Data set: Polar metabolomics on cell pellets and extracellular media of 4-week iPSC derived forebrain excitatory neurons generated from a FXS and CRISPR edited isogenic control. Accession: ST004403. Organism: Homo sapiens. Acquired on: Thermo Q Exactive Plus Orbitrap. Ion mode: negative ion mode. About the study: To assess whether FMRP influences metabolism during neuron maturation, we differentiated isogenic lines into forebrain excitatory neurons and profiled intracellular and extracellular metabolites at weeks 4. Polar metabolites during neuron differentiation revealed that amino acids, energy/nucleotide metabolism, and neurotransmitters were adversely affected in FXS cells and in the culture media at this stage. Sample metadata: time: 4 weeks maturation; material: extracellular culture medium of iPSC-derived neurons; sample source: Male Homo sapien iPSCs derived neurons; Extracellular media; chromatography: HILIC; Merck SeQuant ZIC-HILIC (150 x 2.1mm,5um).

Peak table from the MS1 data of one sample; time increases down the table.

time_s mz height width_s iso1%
272 84.950 1.9e5 9 -
272 83.032 1.1e5 6 -
273 121.028 3.1e5 6 -
275 243.081 1.4e5 15 -
276 185.083 8.8e5 23 -
276 200.094 8.7e5 22 -
276 201.078 8.5e5 23 -
276 228.089 8.3e5 10 -
276 212.094 8.0e5 19 -
276 147.030 7.9e5 13 -
276 191.057 7.6e5 22 -
276 142.040 7.4e5 9 -
276 196.062 7.4e5 23 -
276 159.030 7.2e5 13 -
276 158.071 7.0e5 20 -
276 203.093 6.8e5 17 -
276 162.078 6.2e5 17 -
276 143.035 6.0e5 9 -
276 151.050 5.9e5 17 -
276 230.105 5.9e5 6 -
276 158.035 5.7e5 13 -
276 205.073 5.6e5 13 -
276 229.084 5.6e5 5 -
276 239.105 5.5e5 11 -
276 185.046 5.5e5 13 -
276 176.046 5.4e5 23 -
276 211.073 5.4e5 23 -
276 135.019 5.2e5 11 -
276 182.046 5.2e5 13 -
276 115.029 5.0e5 13 -
276 151.061 4.9e5 19 -
276 226.073 4.9e5 7 -
276 110.024 4.7e5 55 -
276 255.100 4.6e5 10 -
276 199.073 4.5e5 13 -
276 170.046 4.4e5 13 -
276 224.094 4.4e5 7 -
276 241.084 4.4e5 10 -
276 203.057 4.3e5 16 -
276 176.057 4.3e5 16 -
276 147.055 4.3e5 7 -
276 232.084 4.2e5 5 -
276 223.073 3.9e5 6 -
276 215.093 3.9e5 13 -
276 242.105 3.9e5 7 -
276 219.088 3.8e5 11 -
276 213.078 3.8e5 19 -
276 267.100 3.6e5 5 -
276 252.100 3.6e5 7 -
276 253.085 3.4e5 3 -
276 197.083 3.4e5 19 -
276 180.077 3.4e5 50 -
276 227.105 3.4e5 10 -
276 251.105 3.4e5 10 -
276 269.116 3.3e5 5 -
276 257.116 3.3e5 6 -
276 230.068 3.3e5 6 -
276 187.073 3.3e5 13 -
276 240.089 3.1e5 11 -
276 264.101 3.0e5 6 -
276 244.084 2.9e5 7 -
276 215.068 2.8e5 7 -
276 249.090 2.7e5 4 26
276 217.084 2.7e5 11 -
276 266.116 2.7e5 6 -
276 246.100 2.7e5 6 -
276 222.078 2.5e5 6 -
276 282.111 2.5e5 10 -
276 215.057 2.5e5 13 -
276 221.104 2.4e5 50 -
276 278.116 2.3e5 7 -
276 239.069 2.3e5 3 -
276 220.084 2.3e5 10 -
276 199.098 2.2e5 13 -
276 285.111 2.2e5 4 -
276 227.068 2.2e5 7 -
276 253.121 2.1e5 7 -
276 188.046 2.1e5 7 -
276 129.045 2.1e5 9 -
276 217.109 2.1e5 4 -
276 270.111 2.1e5 3 -
276 216.052 2.1e5 19 -
276 206.068 2.1e5 19 -
276 178.073 2.1e5 17 -
276 240.100 2.0e5 5 -
276 258.100 2.0e5 6 -
276 238.084 2.0e5 6 -
276 231.100 2.0e5 13 -
276 234.099 2.0e5 6 -
276 238.073 2.0e5 7 -
276 283.095 1.9e5 4 -
276 236.094 1.9e5 4 -
276 176.093 1.9e5 11 -
276 294.111 1.9e5 6 -
276 153.066 1.9e5 22 -
276 241.121 1.9e5 6 -
276 242.068 1.9e5 5 -
276 296.127 1.9e5 10 -
276 271.095 1.9e5 7 -
276 180.041 1.8e5 17 -
276 110.071 1.8e5 4 -
276 226.085 1.8e5 3 -
276 273.111 1.8e5 5 -
276 254.105 1.8e5 7 -
276 229.073 1.8e5 6 -
276 231.089 1.7e5 7 -
276 256.084 1.7e5 6 -
276 229.109 1.7e5 4 -
276 269.080 1.7e5 4 -
276 259.095 1.7e5 6 -
276 280.096 1.6e5 5 -
276 250.085 1.6e5 10 -
276 257.079 1.6e5 6 -
276 185.070 1.6e5 9 -
276 276.101 1.5e5 7 -
276 245.116 1.5e5 13 -
276 308.127 1.5e5 6 -
276 256.095 1.5e5 7 -
276 238.110 1.5e5 7 -
276 245.079 1.5e5 4 -
276 221.068 1.5e5 12 -
276 224.058 1.4e5 6 -
276 291.112 1.4e5 4 -
276 271.132 1.4e5 6 -
276 263.105 1.4e5 6 -
276 208.062 1.4e5 17 -
276 228.053 1.3e5 6 -
276 197.046 1.3e5 10 -
276 252.090 1.3e5 6 -
276 283.131 1.3e5 4 -
276 321.122 1.3e5 4 -
276 310.142 1.3e5 4 -
276 297.111 1.3e5 4 -
276 207.052 1.3e5 19 -
276 254.116 1.2e5 7 -
276 279.112 1.2e5 4 -
276 260.116 1.2e5 5 -
276 233.068 1.2e5 7 -
276 265.085 1.2e5 16 -
276 247.084 1.2e5 4 -
276 284.127 1.1e5 6 -
276 265.121 1.1e5 16 -
276 293.127 1.1e5 7 -
276 247.095 1.1e5 4 -
276 287.126 1.1e5 4 -
276 298.106 1.1e5 4 -
276 258.111 1.1e5 4 -
276 262.095 1.1e5 4 -
276 279.100 1.0e5 6 -
276 233.104 1.0e5 6 -
276 262.085 1.0e5 4 -
276 280.132 1.0e5 16 -
276 227.057 9.9e4 4 -
276 266.080 9.8e4 4 -
278 190.073 8.9e5 23 -
278 164.046 8.4e5 23 -
278 150.030 8.0e5 13 -
278 174.066 7.9e5 13 -
278 119.060 7.9e5 13 -
278 123.019 7.8e5 13 -
278 117.020 7.2e5 13 -
278 174.078 7.0e5 13 -
278 155.035 7.0e5 13 -
278 188.057 6.8e5 13 -
278 178.061 6.7e5 13 -
278 75.007 6.7e5 195 -
278 152.046 6.7e5 13 -
278 138.030 6.7e5 23 -
278 164.081 6.3e5 34 -
278 200.057 6.0e5 17 -
278 191.093 5.7e5 19 -
278 135.067 5.6e5 24 -
278 169.051 5.6e5 13 -
278 166.061 5.2e5 23 -
278 176.082 5.0e5 13 -
278 199.062 4.5e5 13 -
278 162.030 4.5e5 23 -
278 160.062 4.3e5 23 -
278 179.057 4.1e5 13 -
278 218.068 3.8e5 13 -
278 172.051 3.8e5 13 -
278 217.073 3.4e5 13 -
278 146.046 3.3e5 9 -
278 149.035 3.3e5 13 -
278 212.057 3.2e5 13 -
278 144.019 3.2e5 16 -
278 201.089 3.2e5 22 -
278 189.041 3.0e5 20 -
278 108.032 2.9e5 9 -
278 207.088 2.7e5 13 -
278 123.030 2.7e5 9 -
278 149.082 2.7e5 13 -
278 190.062 2.6e5 19 -
278 174.041 2.5e5 20 -
278 153.030 2.5e5 24 -
278 170.072 2.4e5 10 -
278 119.035 2.3e5 17 -
278 195.067 2.2e5 11 -
278 197.057 2.1e5 13 -
278 126.019 2.1e5 16 -
